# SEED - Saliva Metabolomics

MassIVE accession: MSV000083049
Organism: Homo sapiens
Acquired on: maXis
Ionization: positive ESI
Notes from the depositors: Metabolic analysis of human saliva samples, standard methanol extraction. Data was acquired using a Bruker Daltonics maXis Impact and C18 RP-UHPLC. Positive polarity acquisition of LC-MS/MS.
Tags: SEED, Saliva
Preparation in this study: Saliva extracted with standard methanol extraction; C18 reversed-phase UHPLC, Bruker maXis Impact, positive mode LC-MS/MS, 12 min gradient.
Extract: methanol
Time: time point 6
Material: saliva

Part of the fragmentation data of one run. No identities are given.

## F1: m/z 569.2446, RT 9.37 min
strong (>30%): 164.9215
medium (5-30%): 566.6243 567.6296 142.9385 425.3990
weak (<5%): 566.5519 282.2797 280.2614 158.9100 193.0889 166.9168 147.1191 394.4105 426.4033 123.1196 91.0535 309.2852 215.1270 311.2844

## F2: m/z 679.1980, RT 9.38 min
strong (>30%): 536.5062 538.5220 142.9398 537.5075 539.5260
medium (5-30%): 662.6860 264.8450 677.4686 326.3115 284.2953 164.9219 663.6855 520.5095 370.3536 81.0708
weak (<5%): 308.2954 144.9366 266.2844 511.2853 369.3553 264.2720 312.2940 676.5200 282.2740 95.0878 312.3279

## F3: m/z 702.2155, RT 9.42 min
strong (>30%): 355.0718 299.0633 356.0724 359.0301 223.0653
medium (5-30%): 371.1029 285.0122 429.0905 357.0680 341.0201 281.0521 225.0459 267.0017 184.0747 360.0318 297.0837 224.0656 300.0664 430.0923 149.0461 372.1046 301.0605 373.0927 286.0120 361.0273 342.0204 73.0481 431.0886

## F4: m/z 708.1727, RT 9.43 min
strong (>30%): 708.1716
medium (5-30%): 357.0698 184.0746 223.0657 356.0768 358.0710 300.0663 164.9222
weak (<5%): 361.0293 355.0722 225.0611 299.0676 301.0632 343.0201 359.0608 281.0517 430.0883 282.0524 287.0076 286.0126 285.0101 432.0868 431.0907 359.0305 73.0491 360.0312 302.0599 283.0549

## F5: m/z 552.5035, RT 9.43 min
strong (>30%): 550.6308
medium (5-30%): 142.9398 282.2811
weak (<5%): 298.3484 280.2648 296.2594 297.2631

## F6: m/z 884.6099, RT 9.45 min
strong (>30%): 884.6105
weak (<5%): 264.2708

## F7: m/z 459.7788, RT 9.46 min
strong (>30%): 264.2710
medium (5-30%): 265.2735 282.2817 339.2067 252.2679 236.9909 279.0008 160.9772 176.9689 202.9636 184.0284 254.9998 341.2076 457.3499 202.0381 178.9674 85.0308
weak (<5%): 200.9728 142.9646 422.2607 198.0206 198.0493 410.2164 140.0025 283.2897 157.0342 413.2215 398.2190

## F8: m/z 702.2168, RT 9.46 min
strong (>30%): 355.0714 184.0751 299.0638 223.0650
medium (5-30%): 356.0728 429.0888 359.0302 281.0526 285.0089 341.0203 264.2759 225.0433 339.2911 371.1047 267.0009 149.0464 361.0288 224.0687 357.0675 430.0904 282.0539 300.0613 73.0481 265.2751 563.5419 605.5455 446.1241 372.1138

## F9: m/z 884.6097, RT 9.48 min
strong (>30%): 884.6104
weak (<5%): 539.5302 538.5239 627.5349 305.9834 556.5310 262.2560 629.5521 722.5615 184.0760 365.1146 557.5319

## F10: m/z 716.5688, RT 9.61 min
strong (>30%): 264.2701 184.0746
medium (5-30%): 518.4950 265.2734 252.2702 282.2809 536.5058 519.4975 698.5602 506.4944 520.5075 537.5115
weak (<5%): 272.2580 699.5577 253.2734 339.2917 283.2856 185.0784 507.4980 266.2769 521.5130 337.2745

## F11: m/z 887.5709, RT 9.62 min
strong (>30%): 887.5737
medium (5-30%): 629.5494 305.9803
weak (<5%): 884.6067 184.0733 630.5586 283.0197 856.5172 605.5513 885.5573 627.5297 341.3088 628.5394 546.5264 603.5355 769.4691 884.5357 262.0543 885.6984 264.2665 739.5470 606.5563

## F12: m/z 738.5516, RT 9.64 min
strong (>30%): 738.5517
medium (5-30%): 184.0741
weak (<5%): 185.0777 308.2991 484.3284 125.0006 681.4836 558.4844 306.2797 402.2457 457.2286 682.4862

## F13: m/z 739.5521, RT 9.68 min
strong (>30%): 184.0751
medium (5-30%): 308.2983 739.5560 681.4799 306.2831 310.3115 282.2826 120.9679 339.2931 185.0792 337.2764 682.4879 402.2398
weak (<5%): 164.0099 186.0787 535.5125 459.2502 195.0059 551.5138 361.2784 340.2944 338.2746

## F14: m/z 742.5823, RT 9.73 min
strong (>30%): 184.0745
medium (5-30%): 310.3120 195.0046 308.2966 681.4823 339.2922 306.2807 605.5547 337.2761 682.4898 742.5755
weak (<5%): 262.2555 282.2831 740.5559 551.5040 576.4980 311.3164 185.0762 124.9999 459.2504 146.9832 264.2665 606.5612 577.5005 86.0975 739.5566 683.4856

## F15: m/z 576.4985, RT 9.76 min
strong (>30%): 573.4967 576.4991 574.5005
medium (5-30%): 574.4471 239.2408 265.2566 82.9459 574.4026

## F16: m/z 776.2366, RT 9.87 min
strong (>30%): 184.0746 355.0719 299.0633 356.0717
medium (5-30%): 223.0654 359.0302 371.1030 281.0534 429.0923 285.0116 341.0207 357.0698 360.0337 267.0014 225.0441 372.1050 300.0649 342.0247 185.0780 149.0456 297.0855 301.0617 445.1238 167.0570 430.0954 431.0892 224.0667
weak (<5%): 286.0132

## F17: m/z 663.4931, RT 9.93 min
strong (>30%): 663.4927
medium (5-30%): 184.0761 576.4644 435.2801 421.2747 311.2944 284.8156
weak (<5%): 239.1302 221.1127 661.4600 603.4584 577.4625

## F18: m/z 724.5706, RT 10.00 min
strong (>30%): 724.5726
weak (<5%): 339.2904 441.2435 184.0745 685.4446 551.4971

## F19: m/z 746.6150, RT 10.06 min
strong (>30%): 184.0748 195.0038 310.3127
medium (5-30%): 605.5497 339.2915 308.2973 606.5593 566.5540 311.3165 577.5204 282.2854 265.2538 185.0770 551.5048 584.5641 578.5298 577.4814
weak (<5%): 337.2758 318.3016 300.2914 264.2680 576.4995 585.5751 309.3020 709.5183 744.5846 340.2959 567.5616

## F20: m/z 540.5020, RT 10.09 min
strong (>30%): 250.2549 282.2809 251.2555
medium (5-30%): 238.2536 264.2681 283.2875 184.8916 268.2665 239.2566 299.3122 300.2909 537.2630 281.2934 522.4843 265.2755 537.4103 80.9468 492.4704 256.2622

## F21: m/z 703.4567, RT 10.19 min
strong (>30%): 703.4569
medium (5-30%): 313.2733
weak (<5%): 700.4994 339.2920 184.0742 605.5527 701.4341 223.0609 97.1036 429.0940 569.3855 341.3111 299.0614 137.1323 198.8652 256.8229 340.2973 166.1216 359.0323 282.2795 522.5299 524.5369 209.0813 356.0697 372.1107 392.2963 266.2865 606.5483

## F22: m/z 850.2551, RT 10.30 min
strong (>30%): 355.0727 371.1032 299.0638
medium (5-30%): 356.0729 359.0309 223.0644 357.0715 429.0896 285.0114 372.1027 430.0902 281.0518 225.0453 445.1230 341.0187 300.0633 297.0833 286.0105 361.0305 373.0874 267.0060 224.0663 360.0289 221.0839
weak (<5%): 431.0907 415.0417 149.0457 503.1053

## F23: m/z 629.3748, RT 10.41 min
strong (>30%): 629.3755
medium (5-30%): 585.5364
weak (<5%): 355.0698 627.5351 586.5437 267.1233 242.8566 571.5069 627.4927 175.0767 197.0790 195.1001

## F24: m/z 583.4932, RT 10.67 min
strong (>30%): 583.4910
medium (5-30%): 581.4823
weak (<5%): 581.2814 80.9482 283.2761 581.3273 580.5920 173.0211 123.0458 216.9274

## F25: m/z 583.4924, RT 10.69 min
strong (>30%): 583.4926
medium (5-30%): 581.5057 267.1215 581.3350
weak (<5%): 580.5853 80.9495 197.0776 343.2973 137.0581

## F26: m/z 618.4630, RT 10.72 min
strong (>30%): 560.5022 561.5072
medium (5-30%): 80.9488 540.0049 562.5079
weak (<5%): 616.5847 82.9456

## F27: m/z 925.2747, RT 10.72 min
strong (>30%): 355.0718 371.1034 359.0301 356.0725
medium (5-30%): 429.0902 357.0664 223.0637 299.0645 430.0925 341.0198 281.0524 300.0642 373.1010 445.1181 431.0872 372.1052 560.5114 285.0133 225.0418 301.0656 297.0855 446.1253 447.1163 922.0245 298.0841 503.1117 361.0298 282.0501

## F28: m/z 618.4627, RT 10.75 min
strong (>30%): 560.5026 561.5068
medium (5-30%): 540.0070 80.9476 562.5120 615.5864
weak (<5%): 558.0203 393.9686 616.5853 477.9908 475.9961 616.5444 541.0084 269.9427 331.9546 123.0852 455.9656

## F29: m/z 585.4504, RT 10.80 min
strong (>30%): 585.4497
medium (5-30%): 582.5093 583.5138 80.9482 282.2795 158.9658 165.0543 337.1097

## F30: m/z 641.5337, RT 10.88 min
strong (>30%): 641.5334
weak (<5%): 283.2656 639.4965 80.9491 638.5287 197.0788 639.3797 325.1740 638.6146
